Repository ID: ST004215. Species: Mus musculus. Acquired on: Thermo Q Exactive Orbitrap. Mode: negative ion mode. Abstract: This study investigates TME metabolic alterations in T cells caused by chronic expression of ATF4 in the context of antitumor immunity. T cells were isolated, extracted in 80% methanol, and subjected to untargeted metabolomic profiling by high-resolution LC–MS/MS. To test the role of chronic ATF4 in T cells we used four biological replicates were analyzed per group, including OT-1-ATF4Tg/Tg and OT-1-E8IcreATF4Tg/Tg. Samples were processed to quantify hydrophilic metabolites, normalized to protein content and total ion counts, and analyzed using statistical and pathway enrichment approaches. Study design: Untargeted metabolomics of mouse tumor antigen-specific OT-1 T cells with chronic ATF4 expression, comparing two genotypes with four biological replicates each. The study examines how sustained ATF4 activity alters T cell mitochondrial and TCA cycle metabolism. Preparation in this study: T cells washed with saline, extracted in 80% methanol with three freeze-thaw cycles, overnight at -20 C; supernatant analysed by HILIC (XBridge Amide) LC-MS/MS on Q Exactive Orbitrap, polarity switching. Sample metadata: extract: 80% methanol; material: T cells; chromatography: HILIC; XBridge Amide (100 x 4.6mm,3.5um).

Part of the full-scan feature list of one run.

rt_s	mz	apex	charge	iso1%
598	159.0104	2.2e4	-	-
598	127.8846	2.0e4	-	-
600	133.0332	8.5e4	-	-
600	89.0147	7.3e4	-	-
600	89.0354	7.1e4	-	-
600	216.0276	4.3e4	-	-
600	145.0407	3.4e4	-	-
602	89.0470	1.4e5	-	-
602	136.8915	4.4e4	-	-
602	115.0764	2.8e4	-	-
602	156.0050	2.5e4	-	-
603	200.0540	5.8e4	-	-
603	128.0412	5.1e4	-	-
603	403.5556	2.9e4	-	-
603	255.1348	2.6e4	-	-
603	265.0748	2.0e4	-	-
603	164.0120	1.8e4	-	-
605	120.0382	1.9e5	-	-
605	89.0438	9.2e4	-	-
605	110.0247	7.6e4	-	-
605	163.0247	2.7e4	-	-
607	119.0304	3.8e4	-	-
607	144.0777	3.5e4	-	-
607	199.0975	2.9e4	-	-
608	133.1754	3.6e5	-	-
608	89.1127	1.9e5	-	-
608	146.0384	9.8e4	-	-
608	133.0269	4.8e4	-	-
608	241.1808	2.1e4	-	-
608	218.1031	2.0e4	-	-
610	89.0219	2.9e5	-	-
610	344.0325	2.5e5	-	-
610	146.0394	2.0e5	-	-
610	613.1632	1.7e5	1	23
610	89.0017	1.5e5	-	-
610	306.0949	7.2e4	-	-
610	513.0670	4.6e4	-	-
610	237.0615	4.2e4	-	-
610	138.0309	4.1e4	-	-
610	193.0354	2.3e4	-	-
610	341.1092	2.2e4	-	-
612	275.0213	3.6e5	-	-
612	308.9919	2.6e5	-	-
612	132.9741	2.6e5	-	-
612	328.0585	2.4e5	-	-
612	133.0566	2.1e5	-	-
612	133.0318	1.9e5	-	-
612	331.0550	1.9e5	-	-
612	244.0227	1.8e5	-	-
612	267.0355	1.8e5	-	-
612	315.0808	1.7e5	-	-
612	132.9950	1.5e5	-	-
612	133.0240	1.4e5	-	-
612	145.0982	1.2e5	-	-
612	491.0853	1.1e5	-	-
612	274.0250	1.0e5	-	-
612	651.1178	8.5e4	-	-
612	475.1116	8.0e4	-	-
612	318.0234	7.5e4	-	-
612	635.1445	7.5e4	-	-
612	302.0492	7.0e4	-	-
612	215.0171	6.1e4	-	-
612	204.0044	5.7e4	-	-
612	129.0324	4.1e4	-	-
612	142.0412	3.8e4	-	-
612	159.1027	3.5e4	-	-
612	82.0300	3.2e4	-	-
612	190.0509	3.2e4	-	-
612	154.0874	3.1e4	-	-
612	118.0759	3.0e4	-	-
612	195.0873	2.9e4	-	-
612	180.0779	2.8e4	-	-
612	90.0306	2.7e4	-	-
612	189.0667	2.3e4	-	-
613	132.9725	3.0e5	-	-
613	132.9973	1.3e5	-	-
613	132.8549	1.1e5	-	-
613	131.0843	9.9e4	-	-
613	184.0017	9.0e4	-	-
613	125.0244	3.2e4	-	-
613	529.0401	2.4e4	-	-
613	124.0037	2.2e4	-	-
613	112.0152	2.1e4	-	-
615	133.0548	2.4e5	-	-
615	132.8524	2.4e5	-	-
615	133.0224	1.5e5	-	-
615	401.1302	5.5e4	-	-
615	130.0956	4.6e4	-	-
615	110.0359	3.8e4	-	-
615	127.8830	3.6e4	-	-
615	240.1352	2.9e4	-	-
615	133.3371	2.7e4	-	-
615	200.1404	2.7e4	-	-
615	403.5565	2.7e4	-	-
615	207.0509	1.9e4	-	-
615	75.0219	1.8e4	-	-
617	130.0924	2.0e5	-	-
617	281.9786	3.1e4	-	-
619	172.0018	1.5e5	-	-
619	130.1046	5.0e4	-	-
619	241.9600	2.9e4	-	-
620	123.0451	2.1e5	-	-
620	156.0276	1.7e5	-	-
620	88.0043	1.3e5	-	-
620	128.0303	7.2e4	-	-
620	279.0349	3.5e4	-	-
620	329.0616	2.8e4	-	-
620	229.0829	2.7e4	-	-
620	267.2327	2.6e4	-	-
620	60.0197	2.2e4	-	-
620	74.0076	2.2e4	-	-
622	130.0827	2.0e5	-	-
622	89.0342	8.2e4	-	-
622	116.0675	7.4e4	-	-
622	121.0391	4.7e4	-	-
622	167.0349	4.2e4	-	-
622	164.0388	4.2e4	-	-
622	149.0092	4.1e4	-	-
622	123.9020	3.1e4	-	-
622	228.0641	2.6e4	-	-
622	170.0822	2.2e4	-	-
622	74.0418	2.0e4	-	-
624	613.1632	8.2e4	-	-
624	100.0039	7.9e4	-	-
624	130.1269	7.7e4	-	-
624	146.0926	7.7e4	-	-
624	345.0356	2.8e4	-	-
624	201.0880	2.4e4	-	-
624	187.0247	2.4e4	-	-
625	146.0399	2.3e5	-	-
625	168.0277	1.4e5	-	-
625	146.2312	1.1e5	-	-
625	241.2172	9.5e4	-	-
625	293.0988	8.1e4	-	-
625	145.8600	6.1e4	-	-
625	353.0371	5.6e4	-	-
625	219.9783	5.5e4	-	-
625	125.0437	2.8e4	-	-
625	171.1390	2.7e4	-	-
625	129.0932	2.2e4	-	-
627	89.0219	2.5e5	-	-
627	228.0488	2.3e5	-	-
627	102.0560	1.9e5	-	-
627	146.0411	1.6e5	-	-
627	147.0430	9.3e4	-	-
627	128.0401	6.7e4	-	-
627	236.9877	6.5e4	-	-
627	191.0196	6.4e4	-	-
627	266.0046	5.4e4	-	-
627	403.1488	4.6e4	-	-
627	369.0110	3.7e4	-	-
627	250.0305	3.2e4	-	-
627	199.0974	2.9e4	-	-
627	87.0454	2.6e4	-	-
629	175.0359	1.1e5	-	-
629	253.2172	9.4e4	-	-
629	301.0653	7.0e4	-	-
629	128.0306	6.8e4	-	-
629	317.0394	6.6e4	-	-
629	60.0198	4.5e4	-	-
629	157.1233	3.8e4	-	-
629	185.1183	3.2e4	-	-
629	212.1040	3.1e4	-	-
629	151.0235	2.6e4	-	-
629	171.0412	2.1e4	-	-
629	115.0764	1.9e4	-	-
629	130.0419	1.7e4	-	-
630	382.5506	2.1e5	2	28
630	130.0826	1.8e5	-	-
630	132.0249	5.8e4	-	-
630	149.0471	4.6e4	-	-
630	117.0687	3.4e4	-	-
630	108.0454	2.8e4	-	-
630	159.9920	2.5e4	-	-
630	118.0411	2.1e4	-	-
632	89.1129	1.8e5	-	-
632	134.0343	5.0e4	-	-
632	88.8490	2.6e4	-	-
632	282.2519	2.3e4	-	-
632	166.0146	2.3e4	-	-
632	132.0711	1.9e4	-	-
634	558.0655	4.3e5	1	16
634	103.0036	4.2e4	-	-
636	127.0513	2.4e5	-	-
636	89.0343	6.5e4	-	-
636	89.0438	5.7e4	-	-
636	227.0648	3.8e4	-	-
636	211.0722	3.2e4	-	-
636	78.0350	3.1e4	-	-
636	243.0386	3.1e4	-	-
636	135.0298	2.6e4	-	-
636	189.0404	2.3e4	-	-
636	100.0403	1.9e4	-	-
637	89.0019	1.3e5	-	-
637	242.0797	1.1e5	-	-
637	292.0720	6.3e4	-	-
637	94.9719	3.0e4	-	-
637	205.9628	2.4e4	-	-
637	267.9631	1.8e4	-	-
637	132.0129	1.8e4	-	-
639	112.9856	2.3e5	-	-
639	119.0385	3.1e4	-	-
639	152.0465	3.1e4	-	-
641	132.0493	2.1e5	-	-
641	112.9373	1.7e5	-	-
641	88.9885	1.0e5	-	-
641	131.0407	4.5e4	-	-
641	207.0510	2.1e4	-	-
642	202.0123	1.1e5	-	-
642	89.0149	8.3e4	-	-
642	214.0332	6.8e4	-	-
642	156.9976	5.0e4	-	-
642	230.0071	5.0e4	-	-
642	287.0496	5.0e4	-	-
642	303.0237	4.1e4	-	-
642	133.0268	3.5e4	-	-
642	189.9888	3.5e4	-	-
642	383.1145	3.4e4	-	-
642	200.1291	2.6e4	-	-
642	231.0598	2.6e4	-	-
642	275.0283	2.0e4	-	-
644	186.0383	1.2e5	-	-
644	373.1004	9.0e4	-	-
644	130.0471	7.5e4	-	-
644	132.0354	6.5e4	-	-
644	132.0252	6.1e4	-	-
644	302.0394	3.8e4	-	-
644	286.0656	3.7e4	-	-
644	258.0706	3.7e4	-	-
644	177.9679	3.3e4	-	-
644	233.1545	3.2e4	-	-
644	207.0887	2.7e4	-	-
644	185.0567	2.6e4	-	-
644	138.0560	2.6e4	-	-
644	203.0560	2.2e4	-	-
644	187.0513	2.0e4	-	-
646	89.0026	1.2e5	-	-
646	95.0251	1.1e5	-	-
646	128.0402	5.8e4	-	-
646	131.0503	4.5e4	-	-
646	156.0304	3.4e4	-	-
646	161.9940	3.3e4	-	-
646	274.0444	2.6e4	-	-
646	131.0057	2.0e4	-	-
647	167.0229	4.4e4	-	-
647	301.0555	3.4e4	-	-
647	129.0509	2.8e4	-	-
649	302.5334	3.9e5	1	9
649	72.0092	8.3e4	-	-
649	303.0352	6.9e4	2	51
649	132.0430	6.7e4	-	-
649	131.0413	6.5e4	-	-
649	136.9912	2.6e4	-	-
651	213.0492	1.8e5	-	-
651	644.0324	1.1e5	1	26
651	628.0589	9.1e4	-	-
651	189.0048	5.0e4	-	-
651	119.0394	4.6e4	-	-
651	263.0997	3.7e4	-	-
651	129.0321	3.4e4	-	-
651	157.0982	3.2e4	-	-
651	130.1061	3.1e4	-	-
651	206.9759	2.3e4	-	-
651	127.9972	2.2e4	-	-
651	67.3439	2.2e4	-	-
651	233.0777	1.7e4	-	-
653	130.0511	4.1e5	1	9
653	114.0196	3.0e5	-	-
653	229.0231	1.4e5	-	-
653	204.9787	6.3e4	-	-
653	346.0559	6.0e4	-	-
653	89.0343	5.9e4	-	-
653	285.0816	4.7e4	-	-
653	119.0305	4.3e4	-	-
653	90.0189	2.4e4	-	-
653	165.0226	2.3e4	-	-
653	179.0826	2.1e4	-	-
653	191.0020	1.9e4	-	-
654	88.9373	1.4e5	-	-
654	129.9331	7.4e4	-	-
654	116.0676	6.5e4	-	-
654	175.0613	2.7e4	-	-
654	137.0437	2.3e4	-	-
656	89.1128	2.6e5	-	-
656	89.0160	6.4e4	-	-
656	166.9837	4.5e4	-	-
656	156.9975	4.2e4	-	-
656	133.1752	3.8e4	-	-
658	130.0511	4.3e5	1	9
658	174.0884	1.9e5	-	-
658	130.2433	1.4e5	-	-
658	238.8916	9.6e4	-	-
658	199.0975	2.3e4	-	-
658	100.0402	2.1e4	-	-
658	158.0612	1.9e4	-	-
659	89.0218	2.6e5	-	-
659	332.0311	5.0e4	-	-
659	118.0760	3.0e4	-	-
659	173.1183	2.8e4	-	-
659	203.0672	2.6e4	-	-
659	134.0539	2.1e4	-	-
661	89.0480	1.1e5	-	-
661	130.1285	5.8e4	-	-
661	158.9117	2.6e4	-	-
663	120.0383	2.5e5	-	-
663	98.9668	1.8e5	-	-
663	99.0062	7.6e4	-	-
663	223.0198	6.6e4	-	-
663	141.0225	5.1e4	-	-
663	165.0193	4.7e4	-	-
663	168.9908	4.0e4	-	-
663	133.0335	3.0e4	-	-
663	184.0614	2.5e4	-	-
663	140.9720	2.0e4	-	-
663	175.0724	1.9e4	-	-
663	131.0765	1.8e4	-	-
663	115.0765	1.7e4	-	-
665	337.0551	5.0e4	-	-
665	401.1302	4.8e4	-	-
665	130.0967	4.0e4	-	-
665	243.0984	4.0e4	-	-
665	172.9578	3.6e4	-	-
665	535.0365	3.4e4	-	-
665	92.9280	2.9e4	-	-
665	171.0411	2.9e4	-	-
665	209.0090	2.6e4	-	-
665	190.0508	2.3e4	-	-
665	61.0202	2.1e4	-	-
665	203.0229	2.1e4	-	-
665	265.0747	1.9e4	-	-
665	222.0619	1.8e4	-	-
665	141.0618	1.7e4	-	-
666	613.1426	1.3e5	1	30
666	136.8916	6.7e4	-	-
666	116.0682	5.5e4	-	-
666	110.9853	5.1e4	-	-
666	250.9815	3.7e4	-	-
666	116.1053	3.0e4	-	-
666	184.0382	2.4e4	-	-
666	132.0567	2.1e4	-	-
666	284.0988	1.9e4	-	-
668	130.0824	2.1e5	-	-
668	134.8946	1.8e5	-	-
668	175.0248	1.4e5	-	-
668	89.0340	9.6e4	-	-
668	178.9632	7.3e4	-	-
668	189.0404	6.6e4	-	-
668	98.9558	6.2e4	-	-
668	128.0314	5.1e4	-	-
668	232.8834	4.8e4	-	-
668	208.9346	3.9e4	-	-
668	323.0287	3.8e4	-	-
668	154.9187	3.5e4	-	-
668	130.0715	3.3e4	-	-
668	216.9189	3.1e4	-	-
668	135.8947	3.0e4	-	-
668	116.9286	2.5e4	-	-
668	195.1138	2.3e4	-	-
668	162.0309	2.3e4	-	-
668	207.0885	2.1e4	-	-
670	129.0194	4.4e5	1	5
670	194.9274	4.8e4	-	-
670	205.0724	2.7e4	-	-
670	295.1399	1.8e4	-	-
672	130.9572	3.2e4	-	-
672	89.0127	2.8e4	-	-
673	89.0469	1.5e5	-	-
673	89.0147	8.0e4	-	-
673	77.0156	3.8e4	-	-
675	88.9373	1.3e5	-	-
675	129.9332	7.3e4	-	-
675	128.0304	6.2e4	-	-
675	128.0405	6.0e4	-	-
675	141.0227	4.2e4	-	-
675	160.9113	2.7e4	-	-
675	170.0822	1.7e4	-	-
677	130.0510	4.4e5	-	-
677	101.0355	1.1e5	-	-
677	115.9401	4.5e4	-	-
677	201.1131	2.7e4	-	-
677	123.0088	2.7e4	-	-
677	278.9288	2.6e4	-	-
677	154.0874	2.6e4	-	-
677	118.8982	2.4e4	-	-
677	140.8405	2.3e4	-	-
677	192.0878	2.2e4	-	-
678	130.2428	1.7e5	-	-
678	129.9310	1.3e5	-	-
678	116.0673	6.9e4	-	-
678	147.0452	5.4e4	-	-
678	540.0525	4.3e4	-	-
678	141.1926	3.8e4	-	-
678	347.0401	2.6e4	-	-
678	137.0437	2.1e4	-	-
680	194.9371	1.9e5	-	-
680	232.8928	6.5e4	-	-
680	269.0877	5.8e4	-	-
680	238.0929	2.8e4	-	-
680	129.0603	2.8e4	-	-
680	143.0462	2.6e4	-	-
